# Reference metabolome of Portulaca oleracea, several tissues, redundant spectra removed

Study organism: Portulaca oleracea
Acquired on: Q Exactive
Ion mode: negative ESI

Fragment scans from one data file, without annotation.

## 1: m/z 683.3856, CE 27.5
59.0125:34 71.0125:29 83.0489:52 163.1121:40 165.1276:29 209.1178:999 210.1211:68 227.1284:487 228.1315:30 259.1540:30

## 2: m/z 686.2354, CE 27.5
61.9870:999

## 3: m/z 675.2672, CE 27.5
122.0601:90 136.0757:101 150.0552:92 229.0977:139 230.1200:85 257.0927:69 273.1242:196 317.1142:172 335.1247:999 336.1276:86

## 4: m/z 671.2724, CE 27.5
59.0125:472 71.0125:228 85.0282:115 101.0232:131 113.0232:127 241.0979:705 256.1215:420 315.1350:999 611.3433:360 629.3539:360

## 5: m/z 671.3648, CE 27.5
59.0125:999 71.0125:590 73.0282:120 85.0282:238 89.0232:200 101.0232:307 113.0233:279 611.3430:768 612.3464:118 629.3540:779

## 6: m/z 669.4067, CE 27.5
59.0125:197 71.0125:275 73.0282:62 83.0126:41 85.0282:125 89.0232:86 101.0232:190 113.0233:92 507.3536:99 669.4063:999

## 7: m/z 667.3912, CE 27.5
59.0125:426 71.0125:410 73.0282:73 85.0283:160 89.0232:201 101.0232:276 113.0234:149 119.0339:95 505.3374:114 667.3911:999

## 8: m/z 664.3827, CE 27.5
59.0125:171 78.9578:114 152.9948:44 199.1334:143 242.0797:43 279.1967:114 365.2694:999 366.2718:129 590.3463:575 591.3480:88

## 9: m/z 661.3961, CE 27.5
59.0125:147 71.0125:156 78.9577:434 101.0231:105 152.9948:242 209.1179:95 277.2171:391 279.2328:261 643.3621:118 661.3936:999

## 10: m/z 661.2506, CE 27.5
137.0235:165 165.0185:999 166.0263:235 179.0340:143 180.0420:587 181.0498:657 195.0655:679 210.0527:135 225.0764:654 357.1338:110

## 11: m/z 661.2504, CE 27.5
137.0234:201 165.0184:999 166.0263:378 180.0420:599 181.0498:911 190.0628:191 195.0655:669 205.0863:192 225.0763:508 583.2179:209

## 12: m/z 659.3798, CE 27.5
59.0125:158 78.9577:121 145.0646:98 160.0884:521 173.0963:87 175.1120:843 219.1021:999 277.2171:153 291.2325:140 659.3781:278

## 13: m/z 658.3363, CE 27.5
78.9577:155 112.0155:224 214.0478:64 349.2744:999 350.2780:143 443.2798:161 461.2908:223 546.3199:498 547.3210:77 658.3360:276

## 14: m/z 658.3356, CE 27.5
57.0333:87 78.9577:109 112.0154:162 349.2745:999 350.2784:140 443.2797:95 461.2914:240 546.3195:467 547.3233:95 658.3359:228

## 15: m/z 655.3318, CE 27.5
59.0125:999 61.9870:43 71.0125:29 78.9576:42 141.0160:742 255.2327:36 256.2353:34 275.0612:27 277.2168:28 399.1417:28

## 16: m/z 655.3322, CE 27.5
59.0125:999 69.0332:24 78.9578:61 97.0281:47 141.0161:639 152.9951:73 275.0617:67 277.2175:46 535.2764:81 595.2914:59

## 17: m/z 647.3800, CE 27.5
59.0125:653 71.0125:118 101.0231:54 163.1121:73 207.1021:131 277.2172:289 291.2327:53 369.1542:60 387.1656:145 647.3797:999

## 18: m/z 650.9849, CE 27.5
57.0331:32 85.0282:163 87.0075:267 111.0076:848 112.0110:26 129.0184:50 173.0082:43 191.0190:999 192.0225:32 458.9585:189

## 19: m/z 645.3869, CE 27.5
89.0384:38 117.0335:96 134.0363:942 135.0425:37 137.0233:46 149.0598:69 193.0499:999 194.0533:48 451.3289:166 507.1763:44

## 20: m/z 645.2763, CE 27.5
57.0332:54 59.0125:315 71.0125:252 75.0074:283 85.0282:321 87.0074:80 99.0076:106 113.0233:324 601.2862:999 602.2889:175

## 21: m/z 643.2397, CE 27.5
137.0234:257 165.0185:999 166.0263:157 179.0343:212 180.0421:546 181.0498:188 195.0657:739 225.0764:509 417.1555:281 595.2189:373

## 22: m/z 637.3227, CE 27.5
59.0125:123 61.9869:90 125.0961:98 209.1174:104 231.1388:114 383.2230:114 401.2328:121 619.3121:999 620.3155:184 637.3229:180

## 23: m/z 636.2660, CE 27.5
58.0285:123 70.0284:40 72.0078:33 91.0541:24 147.0442:210 150.0311:35 164.0708:459 165.0546:52 206.0816:999 207.0840:53

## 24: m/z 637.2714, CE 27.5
59.0125:150 71.0125:199 73.0282:54 75.0074:231 85.0282:230 87.0075:80 89.0232:54 99.0076:76 113.0233:179 637.2708:999

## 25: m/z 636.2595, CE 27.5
73.0282:48 99.9245:72 116.9274:999 117.0182:110 117.9274:53

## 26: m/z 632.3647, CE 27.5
59.0125:125 71.0125:94 85.0281:52 101.0232:68 102.0548:623 128.0343:545 146.0449:359 503.3227:92 614.3544:39 632.3651:999

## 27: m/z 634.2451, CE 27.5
73.0281:31 99.9245:69 116.9274:999 116.9713:40 117.0181:62 117.9275:58

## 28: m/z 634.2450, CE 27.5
73.0282:49 99.9246:66 116.9274:999 117.0182:120 117.9275:54

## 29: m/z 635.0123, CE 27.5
69.9370:311 78.9578:143 85.0279:158 87.0074:546 111.0076:848 133.0132:177 191.0188:999 442.9825:272 482.8269:93 498.9102:102

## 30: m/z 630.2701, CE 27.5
74.0235:111 99.0552:102 128.0343:283 143.0453:387 160.0065:107 179.0453:71 210.0879:76 254.0782:90 272.0888:153 306.0765:999
